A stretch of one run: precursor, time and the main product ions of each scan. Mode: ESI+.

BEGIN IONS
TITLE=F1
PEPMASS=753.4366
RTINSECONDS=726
158.962 81
226.948 121
302.707 56
379.914 59
430.912 71
685.435 999
686.437 457
687.448 180
688.451 54
709.378 261
710.383 310
711.381 365
712.389 117
713.382 66
726.467 53
728.453 67
749.974 51
753.426 77
END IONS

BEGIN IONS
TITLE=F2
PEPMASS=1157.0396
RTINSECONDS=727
158.963 42
226.951 322
286.900 42
446.902 53
490.541 46
494.321 57
494.402 50
494.565 999
495.568 313
496.567 77
498.892 105
503.497 45
566.902 43
607.381 44
685.429 145
1056.713 42
1061.700 44
1090.880 50
END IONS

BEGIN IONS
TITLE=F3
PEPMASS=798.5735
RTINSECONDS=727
122.924 91
136.111 999
137.109 133
138.064 96
138.118 112
140.099 86
158.964 350
216.925 87
226.951 392
252.879 96
352.795 146
362.924 183
430.916 202
498.901 141
566.880 117
607.376 107
685.432 293
686.444 188
END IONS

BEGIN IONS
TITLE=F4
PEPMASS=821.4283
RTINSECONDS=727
90.976 85
154.156 93
156.137 91
157.099 79
158.963 157
161.107 217
226.950 211
267.020 85
282.989 90
362.925 123
486.349 84
624.829 93
685.439 999
686.438 546
687.437 132
726.462 169
727.464 106
750.524 90
END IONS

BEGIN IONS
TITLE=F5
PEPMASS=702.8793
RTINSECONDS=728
158.964 375
203.065 82
226.950 999
227.958 72
257.118 82
362.923 574
376.194 88
422.262 70
430.912 936
431.916 149
495.263 156
498.899 174
541.500 86
551.323 162
566.888 206
567.880 84
634.879 142
663.448 164
END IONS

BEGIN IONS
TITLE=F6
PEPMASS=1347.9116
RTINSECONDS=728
226.949 49
430.909 42
566.889 45
663.455 61
685.432 999
685.525 58
686.434 496
687.440 104
702.927 41
726.462 97
727.453 66
1326.715 50
END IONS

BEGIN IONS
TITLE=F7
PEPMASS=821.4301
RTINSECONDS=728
158.960 49
161.108 88
162.105 59
162.130 51
164.150 84
184.886 51
226.948 218
227.967 46
242.935 48
263.121 48
362.927 73
430.906 68
685.430 999
686.438 413
687.428 116
688.440 85
703.435 48
726.451 93
END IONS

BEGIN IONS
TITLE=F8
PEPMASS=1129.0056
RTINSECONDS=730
226.950 416
362.923 194
420.890 120
430.911 238
447.895 161
465.200 112
466.528 999
467.536 755
468.525 120
498.896 126
523.218 103
612.696 108
703.432 103
719.555 105
820.328 114
974.800 124
988.782 105
1106.821 132
END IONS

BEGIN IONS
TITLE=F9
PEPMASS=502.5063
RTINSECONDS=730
116.054 292
158.963 561
159.962 328
184.886 416
185.889 343
210.928 423
226.956 525
252.877 408
275.103 343
302.187 314
388.844 547
430.895 262
499.352 277
500.299 343
500.465 292
500.512 999
END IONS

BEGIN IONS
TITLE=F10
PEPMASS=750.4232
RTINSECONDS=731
158.965 170
219.097 94
226.948 176
362.937 134
430.906 139
685.434 839
685.522 107
686.436 291
693.338 142
695.359 152
709.378 999
710.381 541
711.381 432
712.377 175
713.379 142
746.845 136
747.839 115
748.625 147
END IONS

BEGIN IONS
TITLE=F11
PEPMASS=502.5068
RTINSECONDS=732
135.052 261
158.964 239
184.888 191
226.947 999
227.951 347
228.954 200
252.875 235
298.975 178
311.099 278
320.859 169
323.858 174
371.167 269
388.855 352
432.918 182
436.894 226
499.365 196
500.309 200
500.516 869
END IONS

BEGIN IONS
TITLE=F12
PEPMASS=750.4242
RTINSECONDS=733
203.026 79
226.952 196
307.955 88
311.932 101
487.176 82
634.882 101
685.431 402
686.442 299
693.360 139
694.361 82
709.379 999
710.383 549
711.383 527
712.380 271
733.204 79
746.845 167
747.055 90
747.844 281
END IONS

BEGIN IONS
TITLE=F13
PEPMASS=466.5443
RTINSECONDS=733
117.014 284
144.927 309
148.849 251
158.966 354
214.254 619
226.956 284
242.247 251
242.288 999
254.880 290
259.906 277
265.963 297
294.942 251
362.930 238
396.988 264
421.960 354
463.288 361
463.924 258
464.512 490
END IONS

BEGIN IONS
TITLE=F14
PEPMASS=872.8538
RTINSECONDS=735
90.972 116
158.964 102
187.957 94
211.133 106
226.953 999
228.937 130
339.351 94
362.924 491
378.886 104
430.911 426
566.886 434
580.844 96
599.683 94
662.923 108
702.877 232
778.333 98
838.840 206
869.582 196
END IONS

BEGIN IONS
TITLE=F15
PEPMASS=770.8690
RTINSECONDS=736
158.962 213
226.950 999
287.179 61
294.940 127
301.206 70
362.922 359
411.372 60
430.913 529
431.914 73
498.897 552
499.895 78
566.889 301
597.910 63
604.489 74
634.875 272
635.876 105
636.953 65
702.859 260
END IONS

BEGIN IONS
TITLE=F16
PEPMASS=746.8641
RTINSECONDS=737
158.965 138
186.122 98
221.081 76
226.948 337
265.102 79
348.999 103
362.956 84
430.905 114
472.922 83
474.930 105
476.904 78
644.391 79
694.347 129
707.605 79
709.375 999
710.379 245
711.387 216
744.700 78
END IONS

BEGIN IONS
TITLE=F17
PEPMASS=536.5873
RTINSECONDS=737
102.115 894
116.138 745
125.155 686
130.148 820
186.233 999
226.997 865
252.959 790
261.872 656
315.279 626
345.057 641
362.901 686
387.074 715
465.887 671
471.122 775
473.017 790
484.370 715
523.407 715
533.963 790
END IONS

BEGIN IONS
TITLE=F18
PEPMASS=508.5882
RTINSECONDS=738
227.003 490
252.950 599
257.322 360
284.354 540
373.242 400
381.895 520
421.319 450
434.789 380
439.250 370
441.418 660
497.979 620
505.457 360
506.580 709
506.682 999
506.755 360
END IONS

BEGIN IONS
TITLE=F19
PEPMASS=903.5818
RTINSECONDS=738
159.001 150
227.005 999
295.009 90
363.016 519
431.017 207
460.332 112
461.355 110
505.339 103
519.362 103
520.371 237
521.374 170
548.409 131
567.020 221
635.031 294
703.035 339
771.041 254
799.845 90
839.044 129
END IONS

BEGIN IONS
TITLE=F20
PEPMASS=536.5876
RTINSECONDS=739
159.002 265
200.248 303
227.008 999
263.185 223
300.374 237
337.006 242
453.896 298
471.914 218
489.394 237
502.611 279
520.649 227
533.454 473
533.675 327
533.728 464
533.961 341
534.463 294
534.739 218
534.940 270
END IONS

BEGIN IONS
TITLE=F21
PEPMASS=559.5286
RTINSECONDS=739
159.008 636
185.936 757
207.146 893
216.979 893
217.168 999
218.970 878
227.004 742
285.982 712
295.023 666
352.979 742
354.973 666
363.018 757
420.999 590
423.294 696
426.305 681
516.674 757
544.703 802
556.708 999
END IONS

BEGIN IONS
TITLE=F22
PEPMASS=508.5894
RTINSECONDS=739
146.151 393
158.997 418
227.003 342
230.986 299
240.167 418
256.323 384
269.248 512
339.261 418
371.246 641
372.254 478
439.262 854
441.412 307
469.908 342
471.921 333
506.696 999
END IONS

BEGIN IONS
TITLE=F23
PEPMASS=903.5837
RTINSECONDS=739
159.002 169
227.005 999
295.012 98
363.011 430
431.018 334
461.346 155
499.021 242
505.345 100
519.363 139
520.373 272
521.374 110
548.402 96
606.432 100
635.032 284
703.034 232
771.032 102
772.033 154
833.937 98
END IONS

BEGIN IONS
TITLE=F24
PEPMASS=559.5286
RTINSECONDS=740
158.957 435
216.913 314
226.952 999
287.155 407
305.182 457
321.923 307
352.902 414
362.936 435
489.090 314
498.901 307
504.876 421
505.793 307
517.507 357
517.616 400
527.823 321
541.815 335
556.333 414
556.821 400
END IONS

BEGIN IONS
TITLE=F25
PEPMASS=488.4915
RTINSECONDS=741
158.963 260
216.923 426
218.921 88
226.949 999
228.959 67
252.881 104
270.974 93
276.932 78
295.940 68
352.899 144
362.929 135
430.911 139
485.339 183
486.233 88
486.289 163
486.344 310
486.389 68
486.496 164
END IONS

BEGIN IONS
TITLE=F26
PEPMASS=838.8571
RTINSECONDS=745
158.965 150
216.914 40
226.951 999
227.953 57
294.934 66
362.924 195
430.914 184
498.905 104
499.927 45
502.870 40
566.888 268
634.877 219
702.861 340
703.910 41
770.850 75
END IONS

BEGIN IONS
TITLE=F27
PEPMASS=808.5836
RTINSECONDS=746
100.111 67
146.117 999
158.968 66
226.951 237
359.821 63
362.924 175
362.969 78
371.175 75
430.915 169
448.289 81
488.859 70
498.899 89
506.938 65
515.900 63
546.940 82
566.898 67
596.853 74
765.854 65
END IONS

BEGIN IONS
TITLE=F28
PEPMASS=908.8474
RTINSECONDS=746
158.963 197
226.951 999
294.939 159
362.925 362
430.912 680
494.568 398
498.899 269
520.252 197
566.888 209
606.289 243
634.880 249
635.900 129
702.862 261
770.853 625
838.840 285
904.560 302
905.577 295
906.829 231
END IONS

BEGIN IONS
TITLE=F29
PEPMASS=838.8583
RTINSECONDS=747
158.963 183
173.076 75
226.951 999
294.938 51
295.945 67
329.056 52
357.044 51
362.924 197
367.916 57
430.918 341
498.901 134
563.561 53
566.891 384
585.447 51
634.878 203
702.867 254
703.850 67
770.858 110
END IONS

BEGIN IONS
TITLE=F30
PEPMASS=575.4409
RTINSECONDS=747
158.963 869
223.902 488
226.955 456
242.930 511
252.880 500
370.945 554
408.960 619
430.912 500
437.199 630
440.159 434
463.306 543
463.348 782
509.747 478
515.886 662
557.867 651
573.421 847
573.522 999
573.558 651
END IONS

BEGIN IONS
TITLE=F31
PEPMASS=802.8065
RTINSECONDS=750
136.113 106
158.963 298
216.928 130
226.951 999
252.875 106
265.168 123
362.924 442
430.913 134
431.914 189
479.115 119
494.563 140
498.902 404
503.500 104
550.896 104
566.883 240
608.871 119
770.842 98
799.846 102
END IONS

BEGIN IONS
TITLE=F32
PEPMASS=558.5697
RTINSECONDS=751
216.932 152
218.922 86
226.953 96
228.968 109
352.905 161
354.911 98
362.936 152
417.383 81
420.889 126
422.956 95
430.924 86
431.926 144
498.905 82
515.061 89
554.386 86
555.361 84
556.868 84
558.569 999
END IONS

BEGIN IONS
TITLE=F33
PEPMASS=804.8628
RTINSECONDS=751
100.115 118
146.120 606
158.967 353
226.956 999
227.957 94
294.946 111
362.937 364
375.247 100
430.922 558
498.913 310
499.931 148
502.437 107
566.903 207
634.912 175
666.840 96
702.885 137
725.014 98
736.868 100
END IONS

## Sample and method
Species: Cyanobacteria
Instrument: maXis
Preparation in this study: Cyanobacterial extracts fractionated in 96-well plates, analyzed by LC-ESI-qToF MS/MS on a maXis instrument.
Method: LC-ESI-qToF MS/MS, maXis
Data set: Cyanobacteria
Accession: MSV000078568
